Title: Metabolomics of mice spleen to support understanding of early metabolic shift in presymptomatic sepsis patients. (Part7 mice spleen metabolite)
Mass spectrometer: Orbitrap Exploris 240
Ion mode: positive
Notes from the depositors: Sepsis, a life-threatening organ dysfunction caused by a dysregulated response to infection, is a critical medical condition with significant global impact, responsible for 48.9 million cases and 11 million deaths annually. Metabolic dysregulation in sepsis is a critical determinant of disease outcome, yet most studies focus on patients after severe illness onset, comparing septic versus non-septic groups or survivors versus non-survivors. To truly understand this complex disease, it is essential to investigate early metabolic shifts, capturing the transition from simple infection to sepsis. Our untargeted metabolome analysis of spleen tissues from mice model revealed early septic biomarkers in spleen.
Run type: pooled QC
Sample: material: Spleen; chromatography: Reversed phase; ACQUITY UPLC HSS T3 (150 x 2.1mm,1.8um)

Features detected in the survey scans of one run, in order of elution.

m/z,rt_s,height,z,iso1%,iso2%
339.054,464,6.4e5,-,-,-
192.138,464,5.0e5,-,-,-
113.060,465,1.1e6,-,-,-
304.175,465,9.4e5,-,-,-
199.180,465,4.3e5,-,-,-
266.152,465,2.5e6,1,12,-
229.180,465,2.4e6,-,-,-
107.049,465,2.1e6,-,-,-
149.023,465,2.0e6,-,-,-
177.055,465,2.0e6,-,-,-
298.178,465,1.6e6,-,-,-
243.195,465,1.3e6,-,-,-
242.211,465,1.1e6,-,-,-
227.212,465,8.2e5,-,-,-
95.085,465,6.1e5,-,-,-
793.042,465,5.9e5,-,-,-
749.082,465,4.8e5,-,-,-
774.034,465,4.5e5,-,-,-
246.222,465,3.9e5,-,-,-
97.101,465,3.6e5,-,-,-
249.148,465,3.4e5,-,-,-
109.101,466,1.2e6,-,-,-
889.977,466,8.9e5,-,-,-
821.591,466,7.9e5,-,-,-
762.908,466,6.9e5,-,-,-
821.359,466,5.9e5,-,-,-
763.124,466,5.9e5,-,-,-
832.774,466,5.1e5,-,-,-
889.891,466,4.3e5,-,-,-
821.516,467,1.0e6,-,-,-
241.178,467,5.5e5,-,-,-
255.158,467,4.8e5,-,-,-
821.903,467,4.1e5,-,-,-
763.053,467,6.4e5,-,-,-
821.438,467,5.7e5,-,-,-
304.894,467,4.6e5,-,-,-
841.508,467,3.9e5,-,-,-
195.138,467,3.5e5,-,-,-
763.194,468,5.0e5,-,-,-
346.222,469,7.4e5,-,-,-
191.164,469,4.9e5,-,-,-
219.138,469,3.2e5,-,-,-
217.143,469,2.8e5,-,-,-
225.043,469,1.5e6,-,-,-
237.079,469,1.0e6,-,-,-
264.055,469,8.1e5,-,-,-
265.053,469,5.6e5,-,-,-
239.059,469,3.7e5,-,-,-
448.218,470,1.9e6,-,-,-
240.196,470,5.4e5,-,-,-
183.138,470,3.1e5,-,-,-
265.104,471,1.1e6,-,-,-
170.154,471,7.1e5,-,-,-
237.157,471,6.6e5,-,-,-
215.164,471,4.7e5,-,-,-
241.141,471,4.0e5,-,-,-
201.148,471,3.0e5,-,-,-
317.243,471,6.5e5,-,-,-
308.170,471,6.1e5,-,-,-
81.070,471,4.9e5,-,-,-
237.147,471,4.5e5,-,-,-
102.091,472,2.9e5,-,-,-
174.992,473,1.5e6,-,-,-
350.987,473,5.8e5,-,-,-
98.984,473,5.4e5,-,-,-
534.255,473,9.8e5,-,-,-
348.990,473,6.7e5,-,-,-
254.994,473,5.2e5,-,-,-
392.228,473,4.9e5,-,-,-
176.989,473,4.3e5,-,-,-
755.672,473,3.1e5,-,-,-
244.206,474,4.4e5,-,-,-
755.763,474,3.5e5,-,-,-
755.853,474,3.2e5,-,-,-
376.260,475,2.3e6,1,20,-
831.439,475,6.1e5,-,-,-
831.038,475,5.5e5,2,66,-
831.240,475,5.4e5,-,-,-
831.338,475,4.9e5,-,-,-
923.376,475,4.6e5,-,-,-
923.711,475,3.1e5,-,-,-
923.266,475,2.9e5,3,197,-
830.937,475,2.7e5,-,-,-
923.486,475,6.4e5,-,-,-
308.186,475,3.9e5,-,-,-
197.154,475,3.8e5,-,-,-
202.180,476,7.9e5,-,-,-
831.137,476,5.9e5,-,-,-
266.139,476,4.1e5,-,-,-
210.185,476,2.8e5,-,-,-
620.291,477,8.0e5,-,-,-
242.212,477,4.8e5,-,-,-
225.149,478,1.4e6,-,-,-
396.274,478,3.4e5,-,-,-
81.070,479,1.4e6,-,-,-
139.148,479,1.2e6,-,-,-
97.101,479,5.8e5,-,-,-
177.127,479,5.4e5,-,-,-
135.080,479,3.6e5,-,-,-
277.179,479,3.4e5,-,-,-
187.148,479,3.2e5,-,-,-
205.159,479,2.9e5,-,-,-
309.204,479,5.6e5,-,-,-
427.317,479,3.1e5,-,-,-
225.196,481,1.4e6,-,-,-
209.154,481,1.3e6,1,13,-
376.298,481,5.3e5,-,-,-
360.324,481,2.9e6,1,24,-
132.958,481,2.2e6,-,-,-
228.269,481,7.5e5,-,-,-
318.281,481,4.1e5,-,-,-
490.265,481,3.7e5,-,-,-
355.246,481,2.8e5,-,-,-
285.206,481,2.7e5,-,-,-
295.190,482,5.1e5,-,-,-
446.238,482,4.2e5,-,-,-
299.062,482,3.9e5,-,-,-
198.185,483,9.0e5,-,-,-
340.348,483,3.0e5,-,-,-
288.290,484,9.8e5,-,-,-
227.201,484,6.8e5,-,-,-
384.275,484,3.6e5,-,-,-
302.269,485,1.3e6,-,-,-
381.298,485,7.8e5,-,-,-
437.194,485,5.6e5,-,-,-
171.138,485,5.2e5,-,-,-
119.086,485,4.5e5,-,-,-
648.149,485,4.1e5,-,-,-
446.254,485,4.0e5,-,-,-
359.316,485,3.9e5,-,-,-
319.175,485,3.6e5,-,-,-
184.170,485,3.4e5,-,-,-
614.182,485,2.9e6,1,35,-
249.206,485,1.7e6,1,13,-
219.138,485,1.5e6,-,-,-
684.165,485,1.3e6,1,49,-
173.154,485,4.3e5,-,-,-
271.188,485,3.4e5,-,-,-
682.290,486,5.3e5,-,-,-
254.211,486,4.9e5,-,-,-
620.364,486,3.6e5,-,-,-
225.091,486,3.1e5,-,-,-
230.248,487,9.7e5,-,-,-
217.122,487,9.2e5,-,-,-
214.253,487,4.9e5,-,-,-
129.054,487,4.9e5,-,-,-
283.188,487,3.0e5,-,-,-
171.102,488,1.9e6,-,-,-
189.112,488,7.9e5,-,-,-
143.070,488,4.5e5,-,-,-
253.180,488,4.1e5,-,-,-
331.217,488,3.3e5,-,-,-
111.044,488,3.2e5,-,-,-
227.164,489,2.2e6,1,15,-
209.154,489,1.7e6,1,15,-
249.146,489,9.2e5,-,-,-
706.329,489,4.2e5,-,-,-
135.117,489,4.1e5,-,-,-
177.127,489,3.8e5,-,-,-
200.237,489,3.1e5,-,-,-
430.347,489,3.0e5,-,-,-
253.141,489,2.9e5,-,-,-
256.227,489,2.8e6,1,15,-
278.209,489,1.3e6,1,15,-
221.117,489,1.3e6,-,-,-
277.180,489,1.0e6,1,19,-
310.235,489,7.8e5,-,-,-
135.080,489,6.4e5,-,-,-
294.206,489,4.4e5,-,-,-
201.127,489,4.0e5,-,-,-
153.127,489,3.1e5,-,-,-
149.060,489,3.0e5,-,-,-
219.174,489,2.9e5,-,-,-
290.269,490,1.0e6,-,-,-
172.170,490,1.9e6,1,12,-
387.193,490,3.8e5,-,-,-
347.125,493,1.3e6,1,22,-
311.128,493,5.6e5,-,-,-
223.075,493,3.5e5,-,-,-
230.248,494,5.1e5,-,-,-
177.055,494,8.1e5,-,-,-
251.128,494,4.8e5,-,-,-
163.039,494,4.3e5,-,-,-
129.127,494,3.2e5,-,-,-
239.162,495,9.7e5,-,-,-
263.081,495,5.4e5,-,-,-
304.300,496,1.2e6,1,23,-
557.850,496,1.1e6,-,-,-
111.117,496,9.0e5,-,-,-
579.863,496,8.6e5,-,-,-
229.143,496,7.4e5,-,-,-
513.322,496,1.6e6,2,55,-
491.309,496,1.5e6,1,19,-
315.093,496,1.3e6,-,-,-
337.075,496,1.1e6,-,-,-
535.837,496,1.0e6,-,-,-
224.062,496,9.8e5,-,-,-
332.120,496,7.9e5,-,-,-
299.062,496,7.9e5,-,-,-
225.060,496,6.9e5,-,-,-
298.082,496,6.3e5,-,-,-
469.798,496,5.6e5,-,-,-
430.888,496,5.3e5,-,-,-
432.885,496,4.4e5,-,-,-
299.078,496,3.8e5,-,-,-
452.870,496,2.8e5,-,-,-
288.290,497,1.4e6,1,20,-
447.283,497,7.3e5,2,48,-
268.227,497,6.5e5,-,-,-
744.453,497,5.4e5,-,-,-
700.427,497,4.4e5,-,-,-
425.270,497,4.3e5,-,-,-
288.253,497,4.2e5,-,-,-
656.401,498,4.0e5,-,-,-
667.414,499,9.2e5,2,63,-
325.201,499,6.0e5,-,-,-
689.427,499,5.1e5,2,63,-
337.271,499,3.7e5,1,22,-
623.388,500,1.8e6,2,60,-
645.401,500,1.3e6,2,77,-
185.154,500,4.4e5,-,-,-
167.143,500,3.3e5,-,-,-
579.361,500,2.8e6,2,62,-
601.374,500,2.3e6,2,64,-
209.190,500,8.3e5,-,-,-
249.183,500,8.1e5,-,-,-
191.179,500,7.7e5,-,-,-
135.117,500,4.2e5,-,-,-
327.078,501,2.7e6,1,20,-
310.201,501,6.9e5,-,-,-
315.157,501,3.7e5,-,-,-
469.296,502,2.8e6,2,53,-
447.283,502,2.3e6,2,45,-
294.206,502,1.1e6,-,-,-
876.531,502,7.7e5,1,50,-
221.117,502,5.0e5,-,-,-
920.558,502,4.1e5,1,60,-
272.258,502,4.0e5,-,-,-
288.253,502,3.5e5,-,-,-
277.180,502,3.2e5,-,-,-
744.453,502,2.1e6,1,45,13
788.479,502,1.7e6,1,46,-
231.159,502,1.7e6,1,11,-
425.270,502,1.4e6,2,45,-
832.505,502,1.2e6,1,52,-
175.096,502,8.2e5,-,-,-
403.256,502,7.5e5,2,45,-
211.169,502,4.5e5,-,-,-
119.034,502,4.4e5,-,-,-
101.023,502,4.3e5,-,-,-
269.173,502,3.4e5,-,-,-
416.756,502,3.0e5,-,-,-
115.039,502,2.8e5,-,-,-
700.427,503,2.0e6,1,41,11
656.401,503,2.0e6,1,34,-
612.374,503,1.6e6,1,36,-
568.348,503,1.2e6,1,34,-
524.322,503,9.4e5,1,32,-
436.270,503,4.2e5,-,-,-
309.206,504,1.9e6,-,-,-
480.296,504,5.9e5,1,27,-
367.257,505,4.1e5,-,-,-
297.204,506,6.2e5,-,-,-
296.222,506,3.0e5,-,-,-
330.227,506,3.0e5,-,-,-
239.164,506,1.7e6,1,13,-
189.073,506,1.3e6,-,-,-
183.102,506,4.8e5,-,-,-
368.301,506,4.4e5,-,-,-
256.191,506,4.1e5,-,-,-
205.159,506,4.0e5,-,-,-
310.201,507,8.8e5,-,-,-
198.185,508,3.0e5,-,-,-
331.188,508,8.1e5,-,-,-
301.249,508,6.5e5,-,-,-
197.081,508,3.3e5,-,-,-
291.196,509,1.1e6,1,18,-
165.055,509,3.9e5,-,-,-
253.143,509,3.4e5,-,-,-
365.278,510,6.9e5,-,-,-
240.232,510,3.0e5,-,-,-
186.185,510,3.2e5,-,-,-
277.180,511,2.7e6,1,19,-
203.107,511,1.8e6,1,15,-
221.117,511,1.2e6,1,13,-
280.248,511,7.6e5,-,-,-
238.144,511,6.3e5,-,-,-
263.222,511,5.0e5,-,-,-
294.206,511,3.8e5,-,-,-
315.135,511,3.8e5,-,-,-
354.285,512,1.9e6,1,22,-
320.243,512,3.6e5,-,-,-
230.211,512,3.7e5,-,-,-
256.300,516,8.3e5,1,18,-
235.169,517,1.2e6,1,16,-
267.157,520,7.8e5,-,-,-
101.060,520,3.3e5,-,-,-
189.112,520,6.4e5,-,-,-
129.055,520,5.8e5,-,-,-
87.044,520,5.5e5,-,-,-
297.243,522,5.2e5,-,-,-
332.280,522,4.8e5,-,-,-
279.232,522,4.6e5,-,-,-
337.235,522,4.4e5,-,-,-
315.253,522,3.6e5,-,-,-
315.264,522,7.7e5,1,18,-
382.296,522,4.9e5,-,-,-
219.174,525,3.8e5,-,-,-
212.201,526,4.8e5,-,-,-
279.204,526,3.6e5,-,-,-
163.075,526,3.2e5,-,-,-
177.127,526,3.2e5,-,-,-
161.096,526,5.2e5,-,-,-
98.984,526,3.0e5,-,-,-
451.276,528,1.1e6,1,38,-
457.358,528,3.9e5,-,-,-
497.273,528,3.0e5,-,-,-
93.741,529,2.1e6,-,-,-
429.340,529,2.0e6,-,-,-
540.269,529,1.9e6,1,30,-
315.301,529,1.8e6,1,18,-
841.653,529,1.7e6,-,-,-
202.078,529,1.6e6,1,12,-
467.239,529,1.3e6,1,34,-
376.293,529,1.0e6,-,-,-
863.585,529,9.5e5,-,-,-
213.148,529,9.3e5,-,-,-
879.551,529,8.4e5,1,48,25
93.628,529,6.7e5,-,-,-
316.321,529,6.7e5,-,-,-
581.232,529,6.6e5,-,-,-
413.321,529,5.5e5,-,-,-
412.335,529,5.4e5,-,-,-
513.244,529,5.3e5,-,-,-
203.086,529,5.3e5,-,-,-
503.289,529,5.0e5,-,-,-
868.656,529,4.7e5,1,75,-
657.427,529,3.9e5,-,-,-
107.588,529,3.5e5,-,-,-
613.169,529,3.3e5,-,-,-
394.303,529,2.9e5,-,-,-
444.362,530,2.2e6,1,22,-
783.553,530,1.4e6,-,-,-
778.598,530,5.6e5,-,-,-
267.172,530,5.1e5,-,-,-
474.354,530,5.1e5,-,-,-
257.211,530,1.4e6,1,16,-
366.285,530,9.7e5,-,-,-
349.259,530,8.9e5,-,-,-
310.310,531,1.2e6,1,24,-
387.214,531,7.2e5,-,-,-
310.201,531,3.3e5,-,-,-
335.125,532,1.3e6,1,22,-
248.258,532,4.4e5,-,-,-
239.070,532,3.5e5,-,-,-
351.099,532,3.1e5,-,-,-
163.039,532,1.6e6,1,11,-
195.102,532,5.4e5,-,-,-
265.216,532,4.3e5,-,-,-
266.209,533,1.4e6,-,-,-
223.097,533,3.5e5,-,-,-
269.248,534,5.5e5,-,-,-
332.293,534,3.2e5,-,-,-
309.119,534,2.9e5,-,-,-
361.222,535,1.8e6,1,20,-
383.204,535,7.9e5,-,-,-
129.055,535,5.8e5,-,-,-
281.173,535,3.8e5,-,-,-
203.128,535,3.8e5,-,-,-
378.249,535,2.8e5,-,-,-
297.082,536,2.8e6,-,-,-
222.183,536,1.4e6,1,12,-
223.064,536,1.3e6,-,-,-
167.055,536,8.3e5,-,-,-
371.101,536,8.1e5,1,27,-
298.082,536,5.7e5,-,-,-
299.062,536,4.1e5,-,-,-
299.079,536,3.5e5,-,-,-
411.094,536,3.3e5,-,-,-
149.045,536,3.0e5,-,-,-
317.115,538,4.7e5,-,-,-
181.049,539,5.0e5,-,-,-
359.291,539,2.8e5,-,-,-
233.211,539,4.9e5,-,-,-
332.331,539,3.0e5,-,-,-
185.117,540,2.1e6,1,10,-
129.055,540,4.0e5,-,-,-
281.173,540,3.1e5,-,-,-
217.143,540,3.0e5,-,-,-
277.237,541,2.8e5,-,-,-
399.235,541,6.7e5,1,22,-
359.243,541,2.9e5,-,-,-
271.227,542,1.4e6,1,17,-
285.242,542,8.0e5,1,19,-
297.204,543,2.9e6,1,15,-
275.222,543,7.7e5,-,-,-
191.086,544,1.6e6,1,16,-
233.190,544,7.8e5,1,20,-
275.258,544,6.4e5,-,-,-
292.285,544,6.3e5,-,-,-
